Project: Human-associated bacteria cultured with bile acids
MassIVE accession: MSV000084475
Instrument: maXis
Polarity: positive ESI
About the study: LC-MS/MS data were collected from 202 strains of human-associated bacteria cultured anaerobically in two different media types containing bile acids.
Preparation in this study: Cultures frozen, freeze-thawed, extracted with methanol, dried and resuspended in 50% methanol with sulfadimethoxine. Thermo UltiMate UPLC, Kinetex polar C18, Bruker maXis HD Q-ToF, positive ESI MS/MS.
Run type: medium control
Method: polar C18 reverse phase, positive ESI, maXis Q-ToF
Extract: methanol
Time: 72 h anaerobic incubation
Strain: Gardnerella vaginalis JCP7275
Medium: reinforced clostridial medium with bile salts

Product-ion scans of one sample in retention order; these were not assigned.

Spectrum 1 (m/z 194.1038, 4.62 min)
mz        int
107.0315  1000
135.0281  999
194.1017  209
98.0391   154
172.9407  97
138.9012  81
136.0333  73
98.9558   71
110.0642  63
161.0292  60
132.9139  55
151.0595  50
174.0788  47
150.0980  45

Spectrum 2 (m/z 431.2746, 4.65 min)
mz        int
431.2699  1000
90.9555   124
226.9415  113
144.9798  88
91.9622   78
202.9396  74
350.8830  56
257.8721  52
158.9486  50
120.0610  47
278.9194  47
132.9679  46
280.1190  45
300.1754  45
345.6950  45
403.7574  45
384.7477  43
333.7762  42
140.0531  41
271.0220  40
222.1277  38
366.1730  37

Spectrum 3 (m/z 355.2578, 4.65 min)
mz        int
355.2585  1000
105.0520  415
145.0871  356
159.1029  346
173.1190  326
254.2007  274
147.1032  257
259.1533  235
215.1656  185
107.0671  167
106.0552  165
131.0701  139
221.1453  137
211.1443  133
227.1351  133
96.0700   128
191.1031  126
213.1482  117
322.9381  117
256.1953  107
120.0732  104
199.0689  102

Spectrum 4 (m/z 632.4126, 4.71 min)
mz        int
355.2571  1000
356.2609  251
465.2499  247
373.2691  238
431.2711  185
447.2389  161
374.2715  61
483.2621  57
466.2520  52

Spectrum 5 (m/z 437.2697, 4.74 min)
mz        int
355.2557  1000
409.1797  406
434.2786  219
427.1911  217
407.1631  84
338.0797  83
357.2616  83
245.1348  79
391.1268  77
408.1680  74
356.2525  73
393.1507  66
410.2518  65
242.1155  64
248.1632  64
320.2390  64
433.0861  64
135.0699  62
197.1237  62
415.1731  61
411.1897  59
171.1043  57

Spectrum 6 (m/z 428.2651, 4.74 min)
mz        int
355.2567  1000
356.2603  253
373.2681  76
147.1012  53
213.1515  51
245.1428  43

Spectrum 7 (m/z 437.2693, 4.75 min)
mz        int
355.2549  1000
356.2590  517
434.2778  357
409.1760  244
428.1878  193
407.1584  108
435.2798  96
427.1888  92
147.1000  91
207.1083  87
357.1627  77
407.1940  73
81.0511   70
171.0242  70
173.1173  70
301.1989  64
167.0899  61
161.1177  58
245.1515  58
213.1512  56
319.0888  56
389.1599  56

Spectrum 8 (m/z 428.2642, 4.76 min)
mz        int
355.2568  1000
356.2611  269
411.2155  60
245.1433  44

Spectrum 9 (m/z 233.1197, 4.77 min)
mz        int
215.1066  1000
224.1126  781
170.0653  533
206.1023  521
196.0801  431
233.1192  349
183.0697  328
117.0515  296
157.0843  289
177.0689  282
95.0668   268
91.0349   241
107.0670  239
176.0630  231
193.0271  202
174.0827  190
109.0848  183
147.1006  183
169.0562  169
167.8176  166
186.1260  164
226.1148  159

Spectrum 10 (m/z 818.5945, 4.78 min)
mz        int
355.2573  1000
373.2683  452
356.2605  260
374.2715  126
337.2463  48

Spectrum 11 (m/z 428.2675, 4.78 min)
mz        int
355.2573  1000
356.2601  258
373.2676  46

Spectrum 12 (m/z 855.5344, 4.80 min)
mz        int
855.5316  1000
447.2404  520
465.2518  360
355.2600  219
483.2684  216
453.2614  177
454.2574  115
448.2471  97
651.3839  86
432.2715  77
451.2260  76
651.8753  67
431.2693  65
484.2621  56
429.2278  55
466.2508  55
401.2389  45
326.1960  37
447.1785  35
748.4700  35
837.5308  35
84.0637   34

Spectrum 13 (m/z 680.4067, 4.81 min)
mz        int
355.2572  1000
373.2670  244
356.2551  152
465.2485  146
437.2723  117
651.3860  103
428.2655  79
483.2679  75
447.2433  73
419.2591  72
337.2444  63
375.2657  53
358.2720  51
207.1248  47
437.7437  42

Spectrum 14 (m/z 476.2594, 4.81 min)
mz        int
355.2568  1000
465.2482  453
432.2756  436
447.2379  355
466.2472  185
356.2648  146
433.2801  145
431.2648  126
448.2395  121
429.2231  74
357.2710  71
337.2402  60
467.2769  57
456.2385  56
430.2261  52
437.2531  50
227.1330  47
229.1405  47
337.0506  46
227.0628  43
438.7840  40

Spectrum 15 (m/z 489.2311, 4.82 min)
mz        int
431.2715  1000
447.2402  950
465.2494  739
453.2544  335
429.2277  327
80.9280   315
483.2616  315
456.7403  265
454.2623  201
456.2390  190
433.2463  180
432.2729  170
93.0562   157
430.2276  116
136.0619  110
171.1066  108
269.0596  106
394.2156  106
448.2490  106
140.0525  104
199.1413  104
355.2554  99

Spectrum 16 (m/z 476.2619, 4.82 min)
mz        int
355.2572  1000
465.2500  550
447.2395  481
356.2609  390
432.2773  357
433.2883  125
456.2389  121
453.2577  111
373.2678  108
469.2477  97
357.2593  95
431.2864  89
450.2918  88
448.2374  85
319.2428  75
449.2814  74
459.1937  65
296.9025  62
437.2410  62
411.2076  55
449.2450  53
213.1549  51

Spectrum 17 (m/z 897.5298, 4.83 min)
mz        int
489.2305  1000
491.2296  290
490.2384  176
431.2746  141
453.2525  134
80.9279   126
84.0639   96
492.2342  93
636.8386  72
590.2406  66
680.3514  60
885.1266  60
437.2442  55
545.2922  55
642.1174  55
740.3094  54
493.2397  51
110.0510  50
231.0727  50
769.1964  50
365.2165  49
849.8730  47

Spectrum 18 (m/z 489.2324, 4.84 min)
mz        int
465.2503  1000
447.2383  878
431.2698  424
453.2622  332
80.9282   313
433.2349  188
411.2197  150
429.2332  137
432.2793  135
83.0401   112
355.2560  107
483.2687  104
420.2154  82
107.0728  78
338.2465  74
472.2775  74
298.9037  71
370.1770  69
456.2484  69
185.1191  68
216.0634  66
389.2178  66

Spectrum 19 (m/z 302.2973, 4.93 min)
mz        int
302.2965  1000
106.0705  130
284.2917  120
265.9188  60
131.0630  59
165.1250  58
285.2930  49
140.0525  47
124.1202  45
117.0393  44
88.0565   43
84.0601   39
154.0008  38
258.2673  38
158.1008  37
215.0091  33
271.1068  33
232.0741  30
102.0730  29
199.9325  26
200.8450  24
249.0466  23

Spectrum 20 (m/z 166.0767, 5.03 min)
mz        int
84.9397   1000
120.0639  765
79.0356   228
103.0373  196
137.0441  114
125.9681  112
96.0624   100
95.0322   91
93.0557   84
83.0418   71
82.0423   61

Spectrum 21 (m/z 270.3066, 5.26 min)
mz        int
270.3055  1000
186.2090  451
102.1101  61
187.2104  20
100.0938  19
184.1924  18

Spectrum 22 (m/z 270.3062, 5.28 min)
mz        int
270.3063  1000
186.2087  254
102.1084  39
187.2102  28
184.1921  27
188.2131  16
83.0647   10

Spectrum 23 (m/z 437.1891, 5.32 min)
mz        int
437.1917  1000
103.0388  109
368.2786  107
128.9352  102
407.0645  99
285.9235  87
256.8910  85
302.9573  85
307.0574  85
197.1154  80
174.0115  77
250.9263  75
303.1067  73
299.1869  70
395.2433  70
246.0681  65
369.0414  61
323.1498  56
160.0200  53
226.1393  53
368.9854  53
289.0317  51

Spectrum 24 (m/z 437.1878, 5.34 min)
mz        int
437.1896  1000
303.1159  122
434.2560  43
300.8517  38
337.1457  38
162.9521  32
298.9726  31
188.9065  30
359.2306  28
252.0845  28
403.3235  28
221.0627  25
333.8870  24
162.9845  24
221.9009  23
137.1083  20
303.2270  18
428.8675  16

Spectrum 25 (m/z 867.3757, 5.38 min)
mz        int
453.1632  1000
454.1654  210
455.1607  136
388.8630  63
437.1877  62
852.1593  48

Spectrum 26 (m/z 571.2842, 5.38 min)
mz        int
437.1895  1000
438.1933  327
439.2167  152
254.9113  126
315.9382  94
341.8940  94
384.8913  92
438.1448  92
235.1152  88
135.9931  85
300.8896  85
290.9683  83
368.8795  83
129.0832  81
323.7881  79
354.8921  79
370.9113  79
494.1977  79
439.0426  77
318.8686  75
454.9492  73
337.1539  70

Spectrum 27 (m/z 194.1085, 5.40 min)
mz        int
135.0276  1000
107.0319  499
108.0337  140
136.0339  110
168.9378  86
122.9947  81
137.0625  69
157.0893  65
149.0959  57
166.8750  43

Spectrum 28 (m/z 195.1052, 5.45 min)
mz        int
135.0293  1000
107.0309  917
176.9838  99
136.0328  82
149.0331  82
105.0497  79
93.0517   77
81.0137   76
121.0590  74
171.0206  74
98.0400   64
147.9411  58
183.0620  49
124.0982  46

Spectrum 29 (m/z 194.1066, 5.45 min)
mz        int
135.0283  1000
107.0312  896
194.1061  167
121.0099  124
105.0494  99
136.0309  92
184.0472  79
106.0543  71
135.0765  68
150.1131  68
84.0611   61
148.9850  55
174.9698  50
136.0686  45

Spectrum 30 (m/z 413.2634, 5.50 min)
mz        int
119.0681  1000
135.0640  242
107.0676  122
413.2662  92
129.0395  69
154.9154  52
301.0803  51
128.9366  49
91.0319   46
108.0688  45
236.9550  45
278.8991  41
134.0474  40

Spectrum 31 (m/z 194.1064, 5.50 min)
mz        int
135.0295  1000
107.0327  290
136.0312  145
79.0332   124
95.0327   120
137.0908  62
136.0832  56
77.0166   52
94.0461   47
127.9463  46
98.9832   44
132.0273  44
108.0363  42
128.9286  42

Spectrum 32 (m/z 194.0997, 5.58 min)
mz        int
107.0310  1000
135.0272  952
133.0513  76
137.0407  51
141.9559  51
174.9566  50
121.0120  45
187.0160  45
120.0635  41
79.0278   40
102.9368  40

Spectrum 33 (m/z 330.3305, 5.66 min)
mz        int
330.3267  1000
88.0564   250
312.3203  163
103.0801  141
245.9344  93
165.1497  87
194.9215  87
169.0889  85
316.8816  83
255.1279  81
282.1961  72
177.8811  68
220.9184  68
122.9842  66
262.9976  62
314.0806  60
247.0050  43

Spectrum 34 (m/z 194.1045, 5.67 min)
mz        int
135.0293  1000
107.0320  625
136.0349  101
137.0821  77
123.0632  59
147.0718  57
182.0379  54
100.9182  47
194.1034  47
79.0334   46
77.0199   44
98.0421   44
150.1274  43
95.0294   41
140.9365  41
153.0680  41

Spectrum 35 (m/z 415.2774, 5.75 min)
mz        int
415.2770  1000
357.2719  129
413.2298  34
119.0676  29
201.1499  28
358.2766  27
221.1423  26
215.1680  22
135.0983  21
105.0527  18
247.1585  17
339.2623  17
229.1847  16
395.2160  16
121.0839  15
235.1576  15
321.2555  14
147.0989  14
396.2168  14
161.1154  13
261.1794  13
135.0650  12

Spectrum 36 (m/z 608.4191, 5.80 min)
mz        int
357.2729  1000
358.2764  315
449.2515  203
467.2642  165
431.2394  119
450.2564  66
608.4181  54
339.2639  51
432.2458  46
468.2711  42
221.1400  42
403.2608  41

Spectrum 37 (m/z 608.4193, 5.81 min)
mz        int
357.2726  1000
358.2748  281
431.2431  163
449.2517  162
467.2626  103
339.2612  83
403.2626  62
412.2674  59
450.2624  57
468.2711  51
359.2805  43

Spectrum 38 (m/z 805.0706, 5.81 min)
mz        int
415.2774  1000
416.2806  219
433.2880  179
434.2921  41

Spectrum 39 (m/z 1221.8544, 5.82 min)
mz        int
829.5600  1000
437.2605  546
830.5617  453
825.5541  124
438.2614  123
831.5638  119
824.5482  96
826.5499  60
827.5359  48

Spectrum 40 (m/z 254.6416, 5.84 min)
mz        int
225.1226  1000
184.0806  348
95.0670   294
234.1234  221
177.0719  190
216.1173  178
198.0995  174
93.0514   171
170.0635  162
144.0460  149
130.0287  138
186.0816  136
107.0676  131
197.0845  125
164.0636  123
143.0399  105
105.0541  101
139.0380  100
146.0407  90
151.0544  89
159.0582  89
253.1025  87

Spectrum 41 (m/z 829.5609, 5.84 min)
mz        int
437.2596  1000
437.1886  316
438.2639  275
829.5565  71
438.1956  67
415.2754  67
455.2699  46

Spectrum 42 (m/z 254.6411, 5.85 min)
mz        int
225.1207  1000
216.1151  389
177.0716  379
170.0662  379
95.0665   318
178.0825  276
234.1285  243
109.0837  241
207.1105  241
81.0497   199
163.0540  193
149.1149  187
137.0383  171
107.0664  163
144.0489  158
184.0823  156
93.0516   150
197.0876  149
147.1030  137
150.0488  126
79.0336   124
253.0999  119

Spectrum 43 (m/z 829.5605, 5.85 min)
mz        int
437.2589  1000
437.1883  414
829.5607  375
438.2648  302
415.2738  141
438.1946  108
439.2628  96
633.4151  51
416.2903  47
825.5455  46

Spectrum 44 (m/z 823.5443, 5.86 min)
mz        int
823.5416  1000
437.2596  547
449.2542  492
627.4010  318
431.2438  310
467.2599  187
432.2530  173
468.2653  166
618.3951  137
433.2820  109
450.2553  103
437.1900  99
627.8929  93
591.3590  85
433.2417  79
601.3949  79
601.8852  72
438.2576  69
83.0696   56
609.8892  54
774.8466  51
805.5480  51

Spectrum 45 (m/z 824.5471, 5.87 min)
mz        int
437.2617  1000
824.5419  314
449.2548  236
437.1886  225
431.2471  151
415.2792  134
467.2670  115
438.2668  90
450.2588  61
455.2724  49
432.2560  44
627.3986  43

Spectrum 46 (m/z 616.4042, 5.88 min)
mz        int
357.2724  1000
358.2770  255
429.2030  251
415.2805  170
411.1873  131
430.1839  111
423.7262  106
614.1875  95
540.0037  90
189.1529  82
217.1860  80
558.1614  76
571.1779  75
427.2092  73
243.1989  72
182.1107  71
209.0665  70
223.0923  67
119.0677  63
215.1665  63
179.1081  62
202.0208  62

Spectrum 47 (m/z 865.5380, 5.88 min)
mz        int
473.2377  1000
475.2329  532
474.2401  344
476.2503  192
437.2533  172
438.2668  104
609.4800  95
450.2640  85
591.2745  71
460.2877  68
593.8647  68
439.2625  66
560.8860  62
841.0045  56
192.0638  55
378.1198  53
86.0388   52
547.2461  52
415.2710  51
432.2456  51
477.2968  48
230.1039  46

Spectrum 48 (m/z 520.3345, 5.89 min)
mz        int
449.2557  1000
431.2457  965
467.2664  803
184.0592  418
450.2531  371
104.0909  364
432.2460  256
395.2198  167
413.2367  164
477.2525  157
237.1018  155
415.2908  146
431.3385  136
468.2776  134
128.9361  131
241.0278  122
501.2148  117
307.2032  115
279.0730  113
295.2273  113
483.2142  113
422.2434  110

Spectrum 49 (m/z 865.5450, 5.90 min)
mz        int
473.2368  1000
475.2334  378
474.2392  273
415.2726  111
449.2615  104
437.2568  103
80.9284   91
476.2424  75
82.9222   62
628.9240  57
824.5411  57
438.2568  55
477.2421  52
523.8030  48
263.0928  43
479.2557  43
458.2115  41

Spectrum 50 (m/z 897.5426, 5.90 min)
mz        int
851.5400  1000
852.5444  295
847.5381  100
438.2646  96
853.5520  91
848.5342  88
502.2905  82
505.2468  67
177.1120  63
507.2628  62
439.2505  61
851.4766  61
540.2659  58
557.2020  54
425.7028  51
431.2419  51
639.6930  51
424.9041  50
502.2351  48
789.3873  48
501.2338  47
504.1779  47

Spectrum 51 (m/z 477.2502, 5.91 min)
mz        int
415.2799  1000
431.2427  792
449.2511  699
413.2271  576
416.2794  514
450.2585  322
414.2284  303
432.2504  265
467.2586  254
82.9240   249
433.2885  235
434.2943  206
468.2830  185
475.3121  171
250.1687  154
438.2675  154
395.2144  149
436.0619  135
133.0900  128
422.2459  128
354.2695  126
140.0530  123

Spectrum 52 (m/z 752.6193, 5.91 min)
mz        int
415.2736  1000
360.3157  310
416.2784  247
361.3221  100
433.2883  98
181.0872  61
417.2806  51
446.8545  46
591.8645  46
462.2430  44
658.9933  44
109.0814  43
129.0843  42
609.3849  41

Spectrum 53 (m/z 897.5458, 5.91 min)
mz        int
851.5455  1000
852.5441  402
505.2399  132
437.2535  111
563.1897  104
501.2572  93
136.0590  85
853.5490  80
861.5024  80
834.5146  72
504.1655  70
509.2437  70
473.5060  62
587.3060  62
477.2430  60
507.1766  60
576.8723  60
433.2940  59
611.2197  57
677.3663  57
433.2682  54
557.1860  54

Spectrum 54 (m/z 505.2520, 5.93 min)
mz        int
437.2611  1000
438.2698  254
449.2498  237
467.2674  164
472.2227  104
438.1678  98
156.0626  89
109.0827  87
447.2115  77
413.2256  75
457.2673  75
255.2154  70
432.2409  70
107.0673  68
318.0768  66
395.2186  62
397.2636  62
357.2732  58
425.1681  58
400.1512  56
407.0750  53
403.0145  51

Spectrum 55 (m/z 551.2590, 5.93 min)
mz        int
437.2582  1000
505.2472  288
438.2605  263
431.2353  107
449.2598  77
158.9506  71
415.2755  60
440.2759  55
489.2160  55
439.2743  52
397.1980  50
390.2351  47
549.3665  47
202.1185  46
391.1496  46
547.2009  46
398.2675  45
469.1386  44
434.3073  43

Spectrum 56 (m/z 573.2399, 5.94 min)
mz        int
437.2586  1000
438.2731  274
506.2560  187
505.2494  154
449.2504  103
415.2717  101
194.9230  87
433.8057  81
552.1851  71
120.0607  60
140.0495  60
437.1798  59
439.2636  59
561.1979  59
284.1228  57
372.9240  53
298.8802  51
448.1868  50
545.2281  50
180.0861  47
416.2890  47
236.9215  44

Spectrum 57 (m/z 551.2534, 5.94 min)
mz        int
437.2613  1000
438.2656  397
489.2067  108
357.2693  81
505.2523  80
455.2607  72
379.2099  56
155.0712  50
439.2705  48
416.2995  46
413.2624  45
239.0648  44
491.1958  42
213.1534  41
411.1892  41

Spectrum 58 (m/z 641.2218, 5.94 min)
mz        int
437.2617  1000
573.2398  345
438.2744  135
296.2221  111
505.2556  111
528.2651  92
101.0535  84
533.2036  82
449.2620  80
511.1992  79
439.2662  77
574.2431  77
473.2392  73
305.1330  70
198.1234  68
583.8651  68
120.0643  67
232.8999  67
456.2644  65
110.0538  63
192.9942  63
419.2529  62

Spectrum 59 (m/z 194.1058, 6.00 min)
mz        int
135.0288  1000
107.0307  613
194.1059  302
136.0296  139
135.1055  103
95.0310   96
85.9263   85
105.0493  78
115.9402  71
149.0080  68
81.0469   59
103.0363  59
119.0304  55
108.0350  52

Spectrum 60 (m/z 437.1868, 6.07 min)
mz        int
437.1894  1000
308.9078  121
128.9374  109
163.0604  100
250.1768  98
375.2902  98
103.0161  94
123.1000  94
107.9489  85
316.9761  85
162.0508  83
265.1286  83
329.7953  81
95.0651   79
151.0958  79
435.2617  74
373.3986  72
236.9147  70
419.2504  70
175.1078  68
405.1595  68
305.1133  60

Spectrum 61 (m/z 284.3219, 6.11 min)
mz        int
284.3221  1000
208.1194  131
243.1277  126
136.0516  104
156.8726  99
97.0404   96
105.0487  96
150.0902  88
204.9239  71
94.9935   66
242.1056  66
82.9240   53

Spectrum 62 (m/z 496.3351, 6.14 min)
mz        int
184.0606  1000
437.2518  179
226.9396  169
494.2415  169
278.1779  152
161.1189  139
185.0518  127
132.9677  124
82.9235   119
431.2517  119
226.0466  112
279.1125  104
90.9460   99
104.0881  99
189.0110  99
437.0478  99
468.8409  92
86.0763   90
142.9908  90
158.9534  90
353.0174  87
493.2133  85

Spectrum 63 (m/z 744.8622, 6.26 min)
mz        int
200.9390  1000
336.9175  218
226.9423  201
128.9371  179
158.9482  172
407.1715  150
115.0215  126
404.9106  119
372.9076  109
251.1393  107
294.8864  107
551.1163  104
342.1031  99
609.3298  99
373.8904  97
415.2617  97
429.1707  94
467.9197  94
331.1807  92
363.2030  90
690.8517  90
209.1057  87
